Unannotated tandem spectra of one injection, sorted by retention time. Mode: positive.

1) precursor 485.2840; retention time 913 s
#	mass/charge	relative abundance
1	104.1064	27
2	133.0847	21
3	136.1753	9
4	146.9802	26
5	184.0729	47
6	189.8772	9
7	224.1300	9
8	339.2798	16
9	393.4659	9
10	471.3219	9
11	472.9344	11
12	485.2792	100

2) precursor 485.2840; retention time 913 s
#	mass/charge	relative abundance
1	183.9939	39
2	359.2860	21
3	377.8018	31
4	392.8701	100
5	426.2912	20
6	427.2244	20
7	439.2342	11
8	440.3352	12
9	444.1429	14
10	463.2876	19
11	467.2928	71
12	468.3136	23
13	476.2917	11
14	477.0344	61

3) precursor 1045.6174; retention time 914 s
#	mass/charge	relative abundance
1	502.3413	21
2	520.2956	100
3	521.2206	18
4	529.5270	12
5	534.3616	11
6	542.2497	22
7	543.3165	27
8	544.3856	22
9	567.0732	24
10	671.3737	11
11	715.4000	12
12	786.4622	17
13	958.6704	14
14	984.5065	16

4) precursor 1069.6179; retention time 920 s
#	mass/charge	relative abundance
1	483.3753	6
2	484.3380	8
3	542.3366	41
4	543.3314	57
5	544.2731	100
6	566.4572	7
7	567.3748	9
8	643.3137	6
9	958.1035	6
10	1008.6180	71
11	1010.5907	6
12	1039.1245	23
13	1051.6021	15
14	1052.2598	11

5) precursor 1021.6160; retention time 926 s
#	mass/charge	relative abundance
1	520.4286	100
2	521.0369	9
3	542.3521	12
4	544.1895	10
5	566.4263	18
6	618.2626	12
7	673.5369	7
8	676.5953	9
9	761.7377	13
10	888.5295	8
11	890.7849	15
12	918.5023	12
13	962.6543	9
14	978.5652	11

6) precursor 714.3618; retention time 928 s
#	mass/charge	relative abundance
1	319.1754	5
2	352.2407	5
3	441.4291	7
4	520.4200	100
5	521.9293	5
6	557.1088	4
7	573.8719	4
8	611.2623	12
9	654.6117	6
10	655.5192	21
11	656.4128	6
12	657.3864	5
13	658.2571	4
14	696.4775	20

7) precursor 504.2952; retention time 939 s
#	mass/charge	relative abundance
1	361.2625	24
2	362.2749	21
3	363.2813	100
4	444.3399	2
5	445.2888	3
6	486.2722	12
7	487.3294	6
8	504.3025	6

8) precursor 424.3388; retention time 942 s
#	mass/charge	relative abundance
1	156.9751	20
2	175.0885	25
3	179.1578	27
4	189.0991	28
5	245.1565	100
6	255.0765	29
7	263.1701	66
8	269.0773	42
9	281.1123	24
10	283.1908	28
11	295.2093	24
12	309.1974	27
13	365.2520	61
14	407.3588	25

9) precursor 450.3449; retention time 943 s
#	mass/charge	relative abundance
1	149.1295	12
2	165.1314	12
3	204.1458	13
4	246.2925	20
5	270.2911	13
6	271.1622	15
7	306.0598	12
8	307.1288	17
9	314.2249	17
10	391.3130	72
11	404.1364	23
12	405.1931	100
13	432.3117	26
14	433.3134	29

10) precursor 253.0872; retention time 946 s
#	mass/charge	relative abundance
1	138.1086	24
2	154.1278	4
3	156.1672	3
4	178.1656	22
5	193.0950	4
6	194.0509	5
7	195.0203	17
8	196.0730	67
9	196.9758	3
10	211.0157	21
11	217.1860	5
12	221.1646	5
13	235.2396	100
14	236.1210	25

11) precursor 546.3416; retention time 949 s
#	mass/charge	relative abundance
1	184.0162	10
2	184.9854	3
3	185.9570	2
4	472.2107	3
5	485.3009	3
6	526.4561	2
7	527.4009	4
8	528.3280	52
9	529.3431	100
10	530.0229	3

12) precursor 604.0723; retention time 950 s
#	mass/charge	relative abundance
1	183.9957	13
2	319.1943	11
3	387.3089	17
4	469.8253	16
5	530.2014	31
6	541.5204	21
7	543.4201	35
8	544.3502	71
9	546.3046	36
10	552.4011	11
11	569.4121	11
12	585.6153	13
13	586.3677	100
14	587.4174	66

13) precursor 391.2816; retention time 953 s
#	mass/charge	relative abundance
1	113.1055	36
2	148.9486	100
3	167.0567	20
4	238.2318	13
5	239.0970	3
6	259.9778	3
7	261.0745	20
8	279.0881	90
9	335.1850	3
10	346.3065	3
11	355.2373	3
12	373.2349	9
13	374.3257	6

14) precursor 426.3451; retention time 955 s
#	mass/charge	relative abundance
1	184.0891	32
2	245.2335	56
3	246.2287	58
4	247.2313	86
5	264.2138	64
6	265.3207	46
7	285.1679	32
8	310.2892	33
9	311.2429	29
10	365.0975	36
11	366.2147	85
12	367.3041	85
13	383.1216	33
14	408.2438	100

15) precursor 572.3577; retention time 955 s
#	mass/charge	relative abundance
1	104.1064	2
2	184.0720	100
3	185.0756	19
4	186.0762	11

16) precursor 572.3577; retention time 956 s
#	mass/charge	relative abundance
1	183.9942	100
2	185.0029	26
3	186.0457	14
4	552.3476	2
5	554.3167	97
6	555.4556	4

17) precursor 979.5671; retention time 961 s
#	mass/charge	relative abundance
1	280.9351	6
2	337.3929	18
3	361.1989	8
4	478.4043	39
5	502.2780	100
6	632.4772	11
7	803.2803	9
8	857.4207	22
9	876.4233	18
10	918.3141	8
11	919.6311	8
12	927.5990	7
13	929.3824	5
14	961.5281	8

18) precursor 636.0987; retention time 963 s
#	mass/charge	relative abundance
1	171.9970	36
2	576.0203	100
3	577.0562	5
4	618.1504	42
5	619.1213	25

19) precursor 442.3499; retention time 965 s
#	mass/charge	relative abundance
1	145.0385	29
2	163.0196	25
3	221.2551	24
4	227.0910	53
5	239.1520	84
6	245.1754	27
7	263.2101	32
8	270.2266	27
9	271.2059	47
10	319.2209	42
11	383.2096	100
12	397.2150	98
13	424.2249	87
14	425.2505	34

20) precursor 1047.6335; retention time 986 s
#	mass/charge	relative abundance
1	466.2993	29
2	502.4290	25
3	520.3171	100
4	542.3663	37
5	896.8147	13
6	925.4175	16
7	944.4915	22
8	958.6362	16
9	974.3918	15
10	986.6442	41
11	988.5247	38
12	989.8158	13
13	995.8822	32
14	1016.5015	13

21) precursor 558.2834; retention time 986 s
#	mass/charge	relative abundance
1	104.1064	100
2	180.9556	5
3	184.0719	8
4	236.9818	8
5	296.0550	6
6	319.1920	73
7	337.2022	13
8	375.2486	4
9	443.1837	24
10	455.1823	9
11	499.1970	8
12	499.2486	14
13	502.2565	32
14	558.2831	27

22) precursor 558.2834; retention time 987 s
#	mass/charge	relative abundance
1	282.0246	12
2	319.1654	3
3	439.2468	4
4	443.2448	4
5	455.1812	6
6	458.9855	6
7	497.2290	4
8	499.2454	100
9	500.2831	9
10	502.2748	65
11	506.8474	15
12	528.5181	3
13	540.2932	6
14	541.4014	7

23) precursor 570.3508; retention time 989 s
#	mass/charge	relative abundance
1	183.9970	100
2	552.3342	99
3	553.3901	18

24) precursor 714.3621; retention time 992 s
#	mass/charge	relative abundance
1	519.3486	19
2	520.3287	100
3	598.3516	17
4	611.2314	56
5	625.3710	18
6	653.1710	54
7	654.3718	21
8	655.4497	38
9	656.3658	20
10	661.4889	21
11	662.7456	29
12	682.4352	27
13	696.4020	88
14	697.4901	92

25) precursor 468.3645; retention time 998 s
#	mass/charge	relative abundance
1	104.1414	11
2	144.9545	5
3	184.0125	32
4	247.2774	6
5	265.3098	3
6	271.2160	4
7	391.2707	7
8	405.2968	4
9	409.3132	4
10	423.3577	4
11	432.4096	4
12	450.2672	86
13	451.3645	24
14	468.3613	100

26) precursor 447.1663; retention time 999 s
#	mass/charge	relative abundance
1	141.1255	40
2	149.0263	6
3	259.0300	6
4	271.2376	11
5	289.2196	62
6	307.1917	15
7	335.2038	40
8	388.3637	9
9	389.2171	100
10	390.1606	10
11	391.1365	32
12	429.3109	34
13	430.1953	9
14	431.1375	68

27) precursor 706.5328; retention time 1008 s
#	mass/charge	relative abundance
1	184.0192	100
2	184.9388	3
3	603.2268	12
4	604.4505	4
5	645.2971	6
6	646.2175	4
7	649.2903	2
8	663.3612	3
9	671.4756	4
10	688.5143	10
11	689.5159	8

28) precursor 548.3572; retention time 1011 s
#	mass/charge	relative abundance
1	104.1065	4
2	184.0720	100
3	185.0755	37
4	186.0762	24
5	530.3458	3
6	548.3561	4

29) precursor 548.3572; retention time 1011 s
#	mass/charge	relative abundance
1	183.9969	76
2	185.0274	33
3	186.0361	22
4	528.4218	4
5	530.3382	100
6	531.3216	4

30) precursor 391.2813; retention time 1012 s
#	mass/charge	relative abundance
1	71.0836	11
2	113.1265	21
3	148.9089	85
4	167.0007	10
5	261.0070	23
6	279.0303	100
7	328.1767	3
8	331.1362	4
9	346.1381	3
10	355.1967	2
11	373.3069	12
12	374.2559	5

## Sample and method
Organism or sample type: Mus musculus
Preparation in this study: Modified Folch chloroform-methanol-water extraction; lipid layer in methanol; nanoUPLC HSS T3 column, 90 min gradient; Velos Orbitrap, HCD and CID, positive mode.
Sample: method: LC-MS/MS lipidomics, HSS T3 column, Velos Orbitrap, positive mode; strain: C57BL/6J; material: lung
Title: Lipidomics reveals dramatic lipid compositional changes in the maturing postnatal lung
